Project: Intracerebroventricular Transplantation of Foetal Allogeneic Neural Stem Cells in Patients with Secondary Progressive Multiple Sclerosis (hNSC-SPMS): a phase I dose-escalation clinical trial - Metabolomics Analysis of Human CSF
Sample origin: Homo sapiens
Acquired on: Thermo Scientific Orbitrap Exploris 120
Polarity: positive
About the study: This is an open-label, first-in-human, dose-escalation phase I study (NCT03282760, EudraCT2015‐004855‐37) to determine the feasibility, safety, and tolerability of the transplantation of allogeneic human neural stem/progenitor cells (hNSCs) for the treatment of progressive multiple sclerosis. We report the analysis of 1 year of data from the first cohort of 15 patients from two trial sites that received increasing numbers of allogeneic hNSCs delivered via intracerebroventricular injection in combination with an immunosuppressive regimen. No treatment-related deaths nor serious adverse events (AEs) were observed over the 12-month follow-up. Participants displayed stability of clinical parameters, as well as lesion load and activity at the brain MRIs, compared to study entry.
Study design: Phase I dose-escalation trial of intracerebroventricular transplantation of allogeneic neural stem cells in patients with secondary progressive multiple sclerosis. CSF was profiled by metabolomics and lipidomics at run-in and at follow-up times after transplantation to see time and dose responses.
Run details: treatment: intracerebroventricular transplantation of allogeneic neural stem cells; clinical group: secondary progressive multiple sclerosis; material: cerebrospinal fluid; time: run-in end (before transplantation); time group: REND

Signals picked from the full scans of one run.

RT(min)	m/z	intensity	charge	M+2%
0.60	104.053	8.6e4	-	-
0.60	111.061	8.4e4	-	-
0.60	103.552	6.4e5	-	-
0.60	168.051	5.7e5	1	31
0.60	280.063	4.3e5	2	-
0.60	93.039	3.4e5	-	-
0.60	134.045	2.9e5	-	-
0.60	80.034	2.9e5	-	-
0.60	284.080	2.6e5	-	-
0.60	255.939	2.6e5	-	-
0.60	243.054	2.5e5	2	-
0.60	182.963	2.3e5	-	-
0.60	127.003	2.1e5	-	-
0.60	122.537	2.0e5	-	-
0.60	234.961	2.0e5	-	-
0.60	280.993	1.8e5	-	-
0.60	140.526	1.7e5	-	-
0.60	318.071	1.7e5	2	-
0.60	260.010	1.6e5	-	-
0.60	147.516	1.5e5	-	-
0.60	87.534	1.4e5	-	-
0.60	99.042	1.3e5	-	-
0.60	174.025	1.3e5	-	-
0.60	400.939	1.3e5	-	-
0.60	79.520	1.2e5	-	-
0.60	287.959	1.1e5	-	-
0.60	95.543	1.1e5	-	-
0.60	221.618	1.0e5	-	-
0.60	269.011	1.0e5	-	-
0.60	75.029	9.6e4	-	-
0.60	184.961	8.9e4	-	-
0.60	202.971	8.5e4	-	-
0.60	401.940	8.3e4	-	-
0.60	111.043	5.9e4	-	-
0.60	68.982	5.1e4	-	-
0.60	177.478	5.1e4	-	-
0.61	139.527	7.1e5	-	-
0.61	244.947	6.7e5	1	18
0.61	218.984	6.2e5	-	-
0.61	103.055	5.4e5	-	-
0.61	261.005	5.3e5	1	30
0.61	284.021	5.1e5	1	36
0.61	85.045	4.3e5	-	-
0.61	218.157	4.2e5	2	-
0.61	147.025	4.0e5	-	-
0.61	118.035	3.8e5	-	-
0.61	82.039	3.2e5	-	-
0.61	233.618	3.1e5	-	-
0.61	309.975	3.1e5	-	-
0.61	97.054	2.3e5	-	-
0.61	87.081	2.2e5	-	-
0.61	92.541	2.1e5	-	-
0.61	219.984	2.0e5	-	-
0.61	128.520	1.9e5	-	-
0.61	250.961	1.9e5	-	-
0.61	103.039	1.8e5	-	-
0.61	206.649	1.6e5	-	-
0.61	227.945	1.6e5	-	-
0.61	109.561	1.6e5	-	-
0.61	270.031	1.6e5	-	-
0.61	424.956	1.6e5	-	-
0.61	140.028	1.5e5	-	-
0.61	78.037	1.4e5	-	-
0.61	425.952	1.4e5	-	-
0.61	288.956	1.4e5	-	-
0.61	86.993	1.4e5	-	-
0.61	112.056	1.2e5	-	-
0.61	172.039	1.2e5	-	-
0.61	161.030	1.1e5	-	-
0.61	311.972	1.1e5	-	-
0.61	354.082	9.8e4	-	-
0.61	184.045	9.4e4	-	-
0.61	99.044	9.1e4	-	-
0.61	232.173	9.0e4	-	-
0.61	113.040	8.6e4	-	-
0.61	402.936	8.2e4	-	-
0.61	273.950	8.2e4	-	-
0.61	270.946	7.9e4	-	-
0.61	299.964	6.9e4	-	-
0.61	85.028	6.3e4	-	-
0.61	98.053	6.2e4	-	-
0.61	170.041	7.4e5	-	-
0.61	95.546	3.9e5	-	-
0.61	75.032	3.9e5	-	-
0.61	97.552	3.4e5	-	-
0.61	286.958	2.6e5	-	-
0.61	164.067	1.9e5	-	-
0.61	317.573	1.7e5	-	-
0.61	130.522	1.6e5	-	-
0.61	144.066	1.6e5	-	-
0.61	282.031	1.5e5	-	-
0.61	340.917	1.2e5	-	-
0.61	192.062	1.2e5	-	-
0.61	114.074	1.2e5	-	-
0.61	172.045	1.2e5	-	-
0.61	119.515	1.1e5	-	-
0.61	241.130	9.1e4	-	-
0.61	219.156	8.8e4	-	-
0.61	90.047	8.2e4	-	-
0.61	108.073	8.0e4	-	-
0.61	93.034	7.8e4	-	-
0.61	317.900	7.7e4	-	-
0.61	281.562	7.3e4	-	-
0.61	188.052	7.2e4	-	-
0.62	71.531	4.9e5	-	-
0.62	156.014	3.0e5	-	-
0.62	423.955	2.8e5	-	-
0.62	119.014	2.8e5	-	-
0.62	242.623	2.0e5	-	-
0.62	220.981	2.0e5	-	-
0.62	92.541	1.9e5	-	-
0.62	90.045	1.6e5	-	-
0.62	385.876	1.5e5	-	-
0.62	337.970	1.3e5	-	-
0.62	471.208	1.2e5	-	-
0.62	245.995	1.2e5	-	-
0.62	426.954	1.1e5	-	-
0.62	198.940	1.1e5	-	-
0.62	231.035	1.0e5	-	-
0.62	186.483	8.3e4	-	-
0.62	85.546	6.3e4	-	-
0.62	74.096	3.4e5	-	-
0.62	130.086	2.4e5	-	-
0.62	112.555	2.3e5	-	-
0.62	133.097	2.1e5	-	-
0.62	101.096	1.5e5	-	-
0.62	353.947	8.1e4	-	-
0.62	156.077	5.3e5	-	-
0.63	140.068	7.0e5	-	-
0.63	404.923	5.3e5	-	-
0.63	291.976	5.0e5	-	-
0.63	250.950	3.9e5	-	-
0.63	472.910	3.5e5	-	-
0.63	266.927	2.5e5	-	-
0.63	426.917	2.0e5	-	-
0.63	358.930	1.9e5	-	-
0.63	284.938	1.7e5	-	-
0.63	298.188	1.2e5	-	-
0.63	658.874	8.0e5	1	24
0.63	590.887	7.7e5	1	25
0.63	205.958	4.7e5	-	-
0.63	334.915	3.6e5	-	-
0.63	402.903	3.6e5	-	-
0.63	470.890	2.8e5	-	-
0.63	646.876	2.5e5	-	-
0.63	606.865	2.5e5	-	-
0.63	681.370	2.4e5	-	-
0.63	674.852	2.4e5	-	-
0.63	727.864	2.2e5	1	-
0.63	742.840	1.8e5	-	-
0.63	796.849	1.5e5	-	-
0.63	931.826	1.3e5	-	-
0.63	383.204	1.1e5	-	-
0.63	156.042	1.1e5	-	-
0.63	761.856	8.4e4	-	-
0.63	773.856	6.6e4	-	-
0.64	782.851	5.8e5	1	-
0.64	714.863	5.7e5	1	-
0.64	152.947	3.6e5	-	-
0.64	817.345	2.9e5	-	-
0.64	918.825	2.8e5	2	-
0.64	783.352	2.6e5	2	-
0.64	177.996	2.4e5	-	-
0.64	715.364	2.4e5	2	-
0.64	624.380	2.3e5	-	-
0.64	538.877	2.3e5	-	-
0.64	885.333	2.2e5	-	-
0.64	858.826	2.0e5	-	-
0.64	953.320	1.5e5	2	-
0.64	738.361	1.5e5	-	-
0.64	337.075	1.5e5	-	-
0.64	494.905	1.3e5	-	-
0.64	723.353	9.9e4	-	-
0.64	825.333	8.6e4	-	-
0.64	798.827	7.8e4	-	-
0.64	304.895	7.3e4	-	-
0.64	623.879	7.9e5	-	-
0.64	850.838	3.5e5	2	-
0.64	411.094	3.2e5	1	-
0.64	688.858	2.4e5	-	-
0.64	749.358	2.3e5	1	-
0.64	964.317	2.2e5	2	-
0.64	756.845	2.2e5	2	-
0.64	926.814	1.9e5	-	-
0.64	654.864	1.8e5	-	-
0.64	810.827	1.6e5	-	-
0.64	467.102	1.3e5	-	-
0.64	170.958	1.3e5	-	-
0.64	111.039	1.3e5	-	-
0.64	493.202	1.1e5	-	-
0.64	541.121	1.1e5	-	-
0.64	122.058	8.8e4	-	-
0.64	649.124	6.9e4	-	-
0.65	633.151	8.2e5	1	36
0.65	952.820	7.7e5	1	21
0.65	794.349	6.8e5	2	-
0.65	760.355	6.7e5	2	-
0.65	692.368	5.9e5	2	-
0.65	828.343	5.7e5	2	-
0.65	963.817	5.4e5	1	-
0.65	658.374	4.4e5	-	-
0.65	903.816	4.3e5	-	-
0.65	930.324	4.0e5	2	-
0.65	293.209	3.6e5	-	-
0.65	589.886	2.8e5	-	-
0.65	707.169	2.8e5	1	-
0.65	824.832	2.7e5	-	-
0.65	83.022	2.3e5	-	-
0.65	775.829	1.9e5	-	-
0.65	259.064	1.6e5	-	-
0.65	170.092	1.5e5	-	-
0.65	146.165	1.5e5	-	-
0.65	325.235	1.3e5	-	-
0.65	971.805	1.0e5	-	-
0.65	650.850	8.4e5	-	-
0.65	873.334	8.3e5	-	-
0.65	492.884	8.2e5	-	-
0.65	582.863	8.1e5	-	-
0.65	907.328	7.4e5	2	-
0.65	560.872	7.3e5	-	-
0.65	846.826	7.2e5	1	-
0.65	135.003	7.1e5	-	-
0.65	869.823	6.2e5	-	-
0.65	835.830	5.8e5	-	-
0.65	642.863	5.8e5	-	-
0.65	941.321	5.6e5	2	-
0.65	270.978	5.5e5	-	-
0.65	880.819	5.3e5	1	-
0.65	896.330	4.7e5	-	-
0.65	862.336	4.6e5	-	-
0.65	914.813	3.8e5	-	-
0.65	106.951	3.7e5	-	-
0.65	948.807	3.5e5	1	-
0.65	185.042	3.4e5	-	-
0.65	711.353	3.2e5	-	-
0.65	937.810	3.2e5	-	-
0.65	900.809	3.1e5	-	-
0.65	381.298	2.8e5	-	-
0.65	327.052	2.7e5	-	-
0.65	700.356	2.4e5	2	-
0.65	567.390	2.3e5	-	-
0.65	836.331	2.2e5	-	-
0.65	666.363	2.2e5	-	-
0.65	677.359	2.1e5	-	-
0.65	643.365	2.1e5	-	-
0.65	321.240	2.0e5	-	-
0.65	813.334	2.0e5	2	-
0.65	802.337	1.9e5	-	-
0.65	968.796	1.7e5	-	-
0.65	892.820	1.6e5	-	-
0.65	395.039	1.4e5	-	-
0.65	904.319	1.4e5	-	-
0.65	291.193	1.4e5	-	-
0.66	174.938	5.7e5	-	-
0.66	191.077	4.3e5	-	-
0.66	365.194	3.5e5	-	-
0.66	263.056	9.6e4	-	-
0.66	287.070	2.8e5	-	-
0.66	178.059	2.7e5	-	-
0.66	200.041	2.6e5	-	-
0.66	179.090	2.4e5	-	-
0.66	355.058	1.6e5	-	-
0.66	234.894	6.8e5	-	-
0.66	441.188	3.1e5	-	-
0.66	195.063	1.4e5	-	-
0.67	150.932	5.5e5	-	-
0.67	575.106	2.0e5	-	-
0.67	501.087	1.3e5	-	-
0.67	340.782	6.6e5	-	-
0.67	188.176	4.9e5	-	-
0.67	338.785	4.9e5	-	-
0.67	316.986	3.6e5	-	-
0.67	374.945	2.2e5	-	-
0.68	330.753	8.3e5	-	-
0.68	364.916	8.0e5	-	-
0.68	778.448	7.8e5	-	-
0.68	722.487	7.6e5	-	-
0.68	506.626	7.5e5	-	-
0.68	378.729	7.3e5	-	-
0.68	366.913	7.2e5	-	-
0.68	668.523	6.9e5	-	-
0.68	564.585	6.8e5	-	-
0.68	544.617	6.4e5	-	-
0.68	482.831	6.2e5	-	-
0.68	508.623	6.2e5	-	-
0.68	624.541	5.8e5	-	-
0.68	225.035	5.7e5	-	-
0.68	332.751	5.7e5	-	-
0.68	798.417	5.6e5	-	-
0.68	274.792	5.6e5	-	-
0.68	386.715	5.5e5	-	-
0.68	726.481	5.5e5	-	-
0.68	450.665	5.5e5	-	-
0.68	562.588	5.4e5	-	-
0.68	602.576	5.4e5	-	-
0.68	622.544	5.3e5	-	-
0.68	328.756	5.3e5	-	-
0.68	444.674	5.0e5	-	-
0.68	800.414	5.0e5	-	-
0.68	142.901	4.8e5	-	-
0.68	566.582	4.6e5	-	-
0.68	540.789	4.5e5	-	-
0.68	796.420	4.4e5	-	-
0.68	612.561	4.4e5	-	-
0.68	788.434	3.9e5	-	-
0.68	542.786	3.8e5	-	-
0.68	620.547	3.7e5	-	-
0.68	480.834	3.6e5	-	-
0.68	320.770	3.4e5	-	-
0.68	900.357	3.3e5	-	-
0.68	426.869	3.3e5	-	-
0.68	212.839	3.0e5	-	-
0.68	554.602	2.9e5	-	-
0.68	504.872	2.8e5	-	-
0.68	802.411	2.6e5	-	-
0.68	538.792	2.5e5	-	-
0.68	502.632	2.4e5	-	-
0.68	368.910	2.4e5	-	-
0.68	568.579	2.3e5	-	-
0.68	189.135	2.2e5	-	-
0.68	656.706	1.9e5	-	-
0.68	660.701	1.8e5	-	-
0.68	672.713	8.1e5	-	-
0.68	164.029	7.7e5	-	-
0.68	786.437	7.7e5	-	-
0.68	846.589	7.2e5	-	-
0.68	844.591	7.0e5	-	-
0.68	152.032	6.7e5	-	-
0.68	498.837	6.6e5	-	-
0.68	728.675	6.6e5	-	-
0.68	424.872	6.2e5	-	-
0.68	308.955	5.9e5	-	-
0.68	786.633	5.6e5	-	-
0.68	788.630	5.0e5	-	-
0.68	726.677	4.9e5	-	-
0.68	614.754	4.9e5	-	-
0.68	422.875	4.7e5	-	-
0.68	250.996	4.5e5	-	-
0.68	784.636	4.5e5	-	-
0.68	842.594	4.3e5	-	-
0.68	666.722	4.2e5	-	-
0.68	185.032	4.0e5	-	-
0.68	902.550	3.9e5	-	-
0.68	598.748	3.8e5	-	-
0.68	848.585	3.6e5	-	-
0.68	730.672	3.5e5	-	-
0.68	484.828	3.5e5	-	-
0.68	90.055	3.4e5	-	-
0.68	904.547	3.3e5	-	-
0.68	510.817	3.2e5	-	-
0.68	600.745	3.2e5	-	-
0.68	906.544	2.7e5	-	-
0.68	790.627	2.7e5	-	-
0.68	674.710	2.6e5	-	-
0.68	732.669	2.5e5	-	-
0.68	328.999	2.3e5	-	-
0.68	512.814	2.3e5	-	-
0.68	616.751	1.9e5	-	-
0.68	339.902	1.6e5	-	-
0.68	602.742	1.5e5	-	-
0.68	544.783	1.3e5	-	-
0.68	506.869	1.2e5	-	-
0.69	552.802	8.1e5	-	-
0.69	145.049	6.7e5	-	-
0.69	152.022	5.0e5	-	-
0.69	550.805	4.8e5	-	-
0.69	263.074	4.8e5	-	-
0.69	608.763	4.0e5	-	-
0.69	436.884	3.9e5	-	-
0.69	556.795	3.2e5	-	-
0.69	616.948	3.0e5	-	-
0.69	614.951	2.2e5	-	-
0.69	103.039	2.0e5	-	-
0.69	792.821	1.8e5	-	-
0.69	618.945	1.7e5	-	-
0.69	508.820	1.5e5	-	-
0.69	221.988	1.3e5	-	-
0.69	144.066	6.9e5	-	-
0.69	316.112	6.4e5	-	-
0.69	499.033	4.3e5	-	-
0.69	231.145	3.5e5	-	-
0.69	501.030	2.8e5	-	-
0.69	276.119	2.5e5	-	-
0.69	87.081	2.4e5	-	-
0.69	117.055	2.4e5	-	-
0.69	211.019	2.3e5	-	-
0.69	129.066	2.0e5	-	-
0.69	85.028	1.8e5	-	-
0.69	429.062	1.8e5	-	-
0.69	255.097	1.5e5	-	-
0.69	101.096	1.3e5	-	-
0.69	99.044	1.3e5	-	-
0.69	163.060	1.0e5	-	-
0.69	604.935	8.7e4	-	-
0.70	238.967	7.4e5	-	-
0.70	249.156	5.4e5	-	-
0.70	332.095	4.9e5	-	-
0.70	365.105	3.0e5	-	-
0.70	310.113	2.8e5	-	-
0.70	133.074	2.2e5	-	-
